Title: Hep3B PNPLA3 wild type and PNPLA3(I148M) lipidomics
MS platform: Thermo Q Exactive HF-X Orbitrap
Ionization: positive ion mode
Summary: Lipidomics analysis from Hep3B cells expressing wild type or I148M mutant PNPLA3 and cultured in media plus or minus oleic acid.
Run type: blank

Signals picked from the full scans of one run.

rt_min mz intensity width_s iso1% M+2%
14.99 369.2980 1.0e5 20 - -
14.99 646.6328 9.6e4 18 - -
14.99 294.2274 8.3e4 8 - -
14.99 371.1012 7.7e4 8 - -
15.01 630.4782 1.2e5 50 - -
15.01 260.1535 9.9e4 13 - -
15.01 425.3657 9.7e4 29 - -
15.01 349.2714 9.6e4 11 - -
15.01 270.2426 8.8e4 22 - -
15.02 675.6224 1.1e5 22 - -
15.02 695.6441 8.7e4 14 - -
15.02 725.5173 7.9e4 9 - -
15.02 658.4777 7.6e4 21 - -
15.04 230.1386 1.2e5 40 - -
15.04 717.6692 8.9e4 12 - -
15.04 719.6115 8.8e4 10 - -
15.04 239.1276 8.4e4 29 - -
15.05 540.4109 8.0e4 14 - -
15.07 774.6706 9.1e4 27 - -
15.07 227.1637 8.7e4 17 - -
15.07 364.3052 8.1e4 10 - -
15.08 299.2580 9.6e4 14 - -
15.11 1012.9100 1.3e5 15 - -
15.11 305.2684 1.1e5 23 - -
15.11 241.1796 9.2e4 7 - -
15.13 801.7266 1.1e5 55 - -
15.13 377.3026 7.9e4 13 - -
15.14 271.1901 1.4e5 18 - -
15.14 281.1728 1.2e5 46 - -
15.14 241.2160 1.1e5 27 - -
15.14 280.2632 8.7e4 10 - -
15.14 311.2942 7.7e4 6 - -
15.16 330.3001 1.3e5 119 - -
15.16 689.6409 1.0e5 14 - -
15.17 552.2435 1.0e5 25 - -
15.17 316.0016 9.8e4 31 - -
15.17 701.6905 9.7e4 12 - -
15.17 288.2167 9.2e4 21 - -
15.17 487.3602 9.0e4 9 - -
15.17 211.1691 8.1e4 13 - -
15.17 737.5466 7.8e4 14 - -
15.19 283.2630 1.1e5 77 - -
15.19 311.2209 7.8e4 16 - -
15.19 447.3441 7.6e4 15 - -
15.21 464.3572 1.2e5 84 - -
15.21 558.4213 9.4e4 4 - -
15.21 498.3997 8.7e4 18 - -
15.21 250.1779 8.3e4 9 - -
15.21 547.0718 7.8e4 12 - -
15.22 351.0991 1.1e5 20 - -
15.22 727.6423 1.0e5 27 - -
15.22 272.2582 9.7e4 25 - -
15.22 408.3321 9.0e4 11 - -
15.22 209.1171 7.6e4 13 - -
15.22 630.5055 7.5e4 27 - -
15.24 202.1073 9.6e4 11 - -
15.24 293.1732 9.2e4 10 - -
15.24 371.2273 8.8e4 11 - -
15.25 448.3374 1.2e5 9 - -
15.25 648.6478 9.5e4 11 - -
15.25 294.2273 9.3e4 23 - -
15.25 255.1579 9.0e4 19 - -
15.25 508.9963 8.2e4 8 - -
15.27 243.0192 1.1e5 25 - -
15.27 307.1885 8.8e4 13 - -
15.27 243.2065 8.3e4 6 - -
15.27 203.0589 7.7e4 14 - -
15.28 275.1174 1.1e5 23 - -
15.28 717.6688 9.3e4 29 - -
15.28 358.2948 9.1e4 33 - -
15.28 270.2426 8.6e4 22 - -
15.28 983.8138 8.4e4 11 - -
15.30 542.4260 1.3e5 26 - -
15.30 208.1331 9.3e4 5 - -
15.30 377.3257 8.0e4 5 - -
15.30 225.1959 7.7e4 20 - -
15.31 389.2508 1.1e5 14 - -
15.31 293.2100 9.6e4 17 - -
15.31 939.7607 9.4e4 5 - -
15.33 246.1699 1.7e5 118 - -
15.33 732.6895 1.3e5 11 - -
15.33 372.3471 1.0e5 25 - -
15.33 518.2593 9.7e4 35 - -
15.33 414.2697 9.0e4 10 - -
15.33 300.2530 8.5e4 14 - -
15.33 269.1744 8.0e4 6 - -
15.34 646.6326 8.9e4 8 - -
15.34 726.6568 8.6e4 11 - -
15.34 303.3087 8.6e4 8 - -
15.34 718.5298 7.8e4 7 - -
15.36 227.1635 9.6e4 8 - -
15.36 430.3642 8.4e4 5 - -
15.37 549.4810 1.2e5 24 - -
15.37 218.1075 9.9e4 24 - -
15.37 239.1275 8.0e4 10 - -
15.37 288.2169 7.9e4 4 - -
15.39 1072.3269 1.3e5 4 - -
15.39 675.6228 1.1e5 20 - -
15.39 444.1861 9.9e4 48 - -
15.39 255.2317 8.1e4 13 - -
15.39 235.1692 7.5e4 6 - -
15.40 302.2324 1.2e5 78 - -
15.40 1071.3278 1.1e5 4 - -
15.40 430.9136 1.0e5 30 - -
15.42 273.0619 1.1e5 57 - -
15.42 258.2063 1.1e5 46 - -
15.42 221.1535 1.0e5 29 - -
15.42 280.0966 9.9e4 30 - -
15.42 407.3331 9.0e4 14 - -
15.42 558.4213 8.5e4 11 - -
15.42 224.1854 8.2e4 6 - -
15.42 202.1073 7.8e4 4 - -
15.42 508.9962 7.8e4 8 - -
15.42 211.1692 7.7e4 5 - -
15.43 239.1639 1.5e5 89 - -
15.43 325.2724 1.1e5 13 - -
15.43 608.3871 9.9e4 36 - -
15.45 689.6395 8.7e4 4 - -
15.46 321.2402 1.2e5 84 - -
15.48 769.7179 1.8e5 6 76 -
15.48 392.2874 9.5e4 15 - -
15.48 577.5123 8.8e4 10 - -
15.49 274.2011 1.3e5 154 - -
15.49 586.4788 1.2e5 5 - -
15.49 260.1534 1.1e5 12 - -
15.49 539.3118 1.1e5 51 - -
15.49 452.3579 9.5e4 10 - -
15.49 319.2841 9.1e4 14 - -
15.49 227.1639 8.9e4 9 - -
15.49 646.4999 8.3e4 15 - -
15.49 477.4783 8.2e4 6 - -
15.49 327.2893 8.1e4 11 - -
15.51 721.5064 1.1e5 11 - -
15.51 492.8840 1.1e5 24 - -
15.51 642.6010 1.0e5 27 - -
15.51 335.2197 1.0e5 23 - -
15.51 299.2578 9.8e4 13 - -
15.51 299.2213 9.5e4 8 - -
15.51 291.1942 8.7e4 8 - -
15.51 733.6632 7.9e4 14 - -
15.52 741.5781 1.4e5 221 - -
15.52 751.6330 1.3e5 42 - -
15.52 233.1534 1.1e5 14 - -
15.52 498.3996 8.6e4 11 - -
15.55 371.3153 1.1e5 123 - -
15.55 208.1331 8.2e4 17 - -
15.57 550.6283 1.0e5 13 - -
15.57 240.1804 9.6e4 4 - -
15.57 308.2431 7.6e4 7 - -
15.58 254.0311 1.6e5 247 - -
15.58 528.4374 1.3e5 169 - -
15.58 630.4783 1.2e5 81 - -
15.58 285.1694 1.0e5 13 - -
15.58 420.3465 9.7e4 45 - -
15.60 1002.9074 1.5e5 106 - -
15.60 218.1385 1.4e5 12 - -
15.60 577.5119 1.1e5 11 - -
15.60 1012.9105 9.8e4 14 - -
15.60 552.2435 9.4e4 7 - -
15.61 947.2846 1.5e5 5 - -
15.61 204.1230 1.3e5 6 - -
15.61 239.1275 1.2e5 13 - -
15.61 302.2325 1.1e5 59 - -
15.61 540.4107 1.0e5 38 - -
15.61 358.2951 8.9e4 12 - -
15.61 409.3713 8.6e4 8 - -
15.63 948.2854 1.9e5 4 92 -
15.63 425.3655 1.4e5 35 - -
15.63 341.3160 1.3e5 88 - -
15.63 602.4738 1.1e5 30 - -
15.63 528.4106 1.1e5 30 - -
15.63 260.1533 1.1e5 6 - -
15.63 294.2425 1.1e5 63 - -
15.63 371.2272 1.0e5 17 - -
15.64 457.2723 1.4e5 56 - -
15.64 287.1465 1.4e5 64 - -
15.64 564.5355 1.3e5 47 - -
15.64 360.3232 1.2e5 56 - -
15.64 572.4371 1.2e5 54 - -
15.64 815.7785 1.1e5 23 - -
15.64 272.2218 1.0e5 6 - -
15.64 573.2956 1.0e5 7 - -
15.64 302.7909 1.0e5 25 - -
15.64 726.6568 9.6e4 14 - -
15.64 255.1581 8.5e4 10 - -
15.66 682.5976 1.3e5 28 - -
15.66 309.2269 1.1e5 182 - -
15.66 325.2723 1.0e5 9 - -
15.66 260.1854 9.6e4 23 - -
15.67 470.3502 1.5e5 48 - -
15.67 316.2844 1.2e5 69 - -
15.67 283.2822 1.1e5 25 - -
15.67 271.1691 1.1e5 26 - -
15.67 727.4646 9.5e4 7 - -
15.67 727.6423 8.8e4 5 - -
15.67 211.1689 8.2e4 4 - -
15.69 774.6705 1.2e5 52 - -
15.69 225.1847 1.0e5 10 - -
15.69 304.1751 9.7e4 13 - -
15.69 272.2580 9.0e4 4 - -
15.69 230.1385 8.3e4 24 - -
15.70 299.1100 1.1e5 71 - -
15.72 768.7335 1.8e5 5 - -
15.72 700.6711 1.5e5 9 - -
15.72 302.1960 1.4e5 24 - -
15.72 801.7263 1.2e5 34 - -
15.72 319.2840 1.2e5 31 - -
15.72 253.1796 9.1e4 27 - -
15.73 784.7286 1.6e5 20 - -
15.73 684.6613 1.5e5 50 - -
15.73 270.2425 1.1e5 27 - -
15.73 496.3852 1.1e5 83 - -
15.73 280.0966 1.0e5 23 - -
15.73 386.3275 8.6e4 13 - -
15.73 372.3215 8.4e4 7 - -
15.75 498.3996 1.3e5 39 - -
15.75 229.1045 1.1e5 6 - -
15.75 216.1957 1.0e5 45 - -
15.76 732.6903 1.6e5 24 - -
15.76 409.3707 1.3e5 6 - -
15.76 799.7841 1.2e5 5 - -
15.76 241.1796 1.0e5 41 - -
15.76 348.2015 9.8e4 10 - -
15.76 335.2199 9.0e4 9 - -
15.76 922.6670 8.8e4 6 - -
15.78 214.4852 1.9e5 8 - -
15.78 266.1383 9.8e4 10 - -
15.78 725.5183 7.8e4 9 - -
15.79 983.8138 1.0e5 17 - -
15.79 284.2946 8.9e4 7 - -
15.79 534.5439 8.1e4 15 - -
15.81 299.2579 9.6e4 6 - -
15.81 327.2510 9.2e4 10 - -
15.81 303.1798 9.1e4 7 - -
15.81 285.1693 8.3e4 6 - -
15.81 338.2667 7.8e4 12 - -
15.82 241.1222 1.5e5 263 - -
15.82 1008.8660 1.2e5 75 - -
15.82 413.3237 1.1e5 26 - -
15.82 547.0716 1.1e5 4 - -
15.82 304.1752 9.3e4 9 - -
15.82 785.7307 8.5e4 11 - -
15.84 358.2949 1.1e5 8 - -
15.84 447.3439 1.1e5 32 - -
15.84 308.2431 9.0e4 8 - -
15.84 726.6571 8.8e4 19 - -
15.84 748.5714 8.1e4 6 - -
15.87 492.3656 1.1e5 19 - -
15.87 281.1729 1.1e5 20 - -
15.87 280.2632 9.8e4 15 - -
15.87 230.1385 9.0e4 9 - -
15.88 630.5058 8.1e4 15 - -
15.90 717.6695 1.0e5 26 - -
15.90 224.1855 8.8e4 15 - -
15.91 761.2201 1.3e5 82 - -
15.91 701.5470 1.3e5 11 - -
15.91 549.4816 1.2e5 6 - -
15.91 407.3333 9.6e4 11 - -
15.91 387.3448 9.5e4 5 - -
15.91 258.2064 8.8e4 11 - -
15.93 218.1076 9.6e4 22 - -
15.93 418.3314 9.2e4 9 - -
15.94 279.1584 1.4e5 99 - -
15.94 759.7151 1.4e5 61 - -
15.94 864.6247 1.3e5 54 - -
15.94 552.2437 1.3e5 23 - -
15.94 558.4214 1.0e5 11 - -
15.94 542.4261 1.0e5 24 - -
15.94 255.2317 9.5e4 16 - -
15.94 651.5311 9.0e4 17 - -
15.94 299.2214 9.0e4 12 - -
15.96 457.3498 1.4e5 185 - -
15.96 330.3001 1.1e5 25 - -
15.96 441.3301 7.8e4 8 - -
15.97 218.1386 1.2e5 30 - -
15.97 327.2514 1.1e5 7 - -
15.97 528.4372 9.4e4 13 - -
15.97 266.1386 9.2e4 6 - -
15.97 224.1491 9.2e4 6 - -
15.97 287.1257 9.0e4 9 - -
15.99 261.9610 1.7e5 313 - -
15.99 684.2025 1.1e5 6 - -
15.99 492.8840 9.9e4 10 - -
16.00 745.6959 1.9e5 16 - -
16.00 308.2793 1.3e5 19 - -
16.00 792.6022 1.2e5 58 - -
16.00 280.0967 1.2e5 7 - -
16.00 316.2482 9.4e4 23 - -
16.02 299.1100 1.0e5 10 - -
16.02 271.1690 9.7e4 14 - -
16.02 642.6016 9.7e4 6 - -
16.02 299.1837 9.4e4 7 - -
16.02 302.7922 8.1e4 9 - -
16.02 253.1797 7.8e4 5 - -
16.03 1012.9108 1.1e5 12 - -
16.05 493.4730 1.3e5 6 - -
16.05 402.3363 1.1e5 68 - -
16.06 204.1230 1.1e5 27 - -
16.06 229.1046 1.1e5 8 - -
16.06 260.1534 1.1e5 5 - -
16.06 540.4107 9.9e4 21 - -
16.06 496.3849 9.8e4 10 - -
16.06 305.1568 9.5e4 7 - -
16.08 305.2684 1.3e5 20 - -
16.08 409.3713 1.2e5 35 - -
16.08 304.1753 1.1e5 11 - -
16.08 715.6922 8.8e4 6 - -
16.09 586.4527 1.4e5 38 - -
16.09 252.1804 1.3e5 74 - -
16.09 399.3079 1.2e5 65 - -
16.09 207.1590 1.2e5 94 - -
16.09 695.6445 1.1e5 34 - -
16.09 701.6906 1.0e5 7 - -
16.11 244.0856 1.8e5 95 - -
16.11 1014.2386 1.8e5 4 - -
16.11 539.5416 9.1e4 37 - -
16.11 247.2460 7.9e4 6 - -
16.13 1016.2369 1.8e5 4 - -
16.13 369.2980 1.2e5 137 - -
16.13 967.8745 1.1e5 8 - -
16.13 821.6024 1.1e5 19 - -
16.13 413.3237 1.1e5 24 - -
16.13 227.1636 1.1e5 28 - -
16.13 309.3262 9.7e4 14 - -
16.13 265.2161 9.5e4 13 - -
16.13 239.1275 8.6e4 11 - -
16.14 448.3370 1.0e5 13 - -
16.14 250.1781 9.6e4 24 - -
16.14 358.2949 8.8e4 12 - -
16.14 737.5456 8.4e4 10 - -
16.16 652.6710 1.5e5 7 - -
16.16 982.8621 1.3e5 23 - -
16.16 351.0991 1.2e5 41 - -
16.16 241.2161 1.1e5 45 - -
16.16 203.0590 1.0e5 25 - -
16.16 444.1861 1.0e5 20 - -
16.16 371.1010 9.8e4 7 - -
16.16 299.2579 9.8e4 20 - -
16.16 689.6394 9.5e4 19 - -
16.17 677.6910 1.3e5 4 - -
16.17 1471.4128 1.2e5 4 - -
16.17 372.3470 8.0e4 11 - -
16.19 705.5905 1.3e5 60 - -
16.19 675.6224 1.1e5 27 - -
16.22 218.1076 1.5e5 9 - -
16.22 610.6251 1.2e5 18 - -
16.22 549.4810 1.1e5 8 - -
16.22 428.3848 1.1e5 48 - -
16.22 294.2274 9.7e4 10 - -
16.22 275.1174 9.1e4 18 - -
16.22 577.5126 8.4e4 13 - -
16.23 302.1960 1.2e5 66 - -
16.24 745.6964 1.8e5 15 - -
16.24 360.3233 1.4e5 25 - -
16.24 283.2630 1.3e5 32 - -
16.24 316.2480 8.4e4 7 - -
16.24 586.4787 8.1e4 9 - -
16.26 425.3656 9.8e4 5 - -
16.26 243.0192 8.2e4 12 - -
16.26 804.7174 8.2e4 13 - -
16.28 287.1466 1.1e5 32 - -
16.28 660.4884 8.9e4 12 - -
16.28 392.2875 8.6e4 5 - -
16.28 377.3259 8.1e4 5 - -
16.29 608.3876 1.1e5 39 - -
16.29 233.1535 1.1e5 16 - -
16.29 542.4259 1.0e5 22 - -
16.29 216.1957 9.4e4 14 - -
16.31 457.2721 1.5e5 66 - -
16.31 213.1481 1.3e5 109 - -
16.31 272.2582 1.1e5 29 - -
16.31 258.2064 1.0e5 11 - -
16.31 252.1805 9.4e4 7 - -
16.31 805.6074 9.0e4 11 - -
16.31 429.3188 8.0e4 9 - -
16.32 704.5428 1.2e5 18 - -
16.32 457.3498 1.2e5 29 - -
16.32 784.7293 1.1e5 6 - -
16.32 247.0926 9.9e4 11 - -
16.32 230.1386 9.6e4 13 - -
16.32 983.8140 8.9e4 22 - -
16.32 270.2426 8.8e4 13 - -
16.32 696.2216 8.0e4 5 - -
16.32 430.3643 7.9e4 4 - -
16.34 518.2594 1.2e5 75 - -
16.34 203.0590 1.1e5 7 - -
16.34 483.2718 9.0e4 11 - -
16.35 283.2824 1.6e5 28 - -
16.35 273.0620 1.1e5 43 - -
16.35 700.6705 1.1e5 4 - -
16.35 338.2668 1.1e5 10 - -
16.35 558.4215 1.1e5 19 - -
16.35 285.1694 8.7e4 17 - -
16.35 605.5984 8.1e4 22 - -
16.37 209.1172 1.1e5 4 - -
16.37 225.1847 7.6e4 6 - -
16.38 260.1855 1.1e5 21 - -
16.38 420.3466 1.1e5 18 - -
16.40 452.3579 1.2e5 28 - -
16.40 675.6232 1.1e5 8 - -
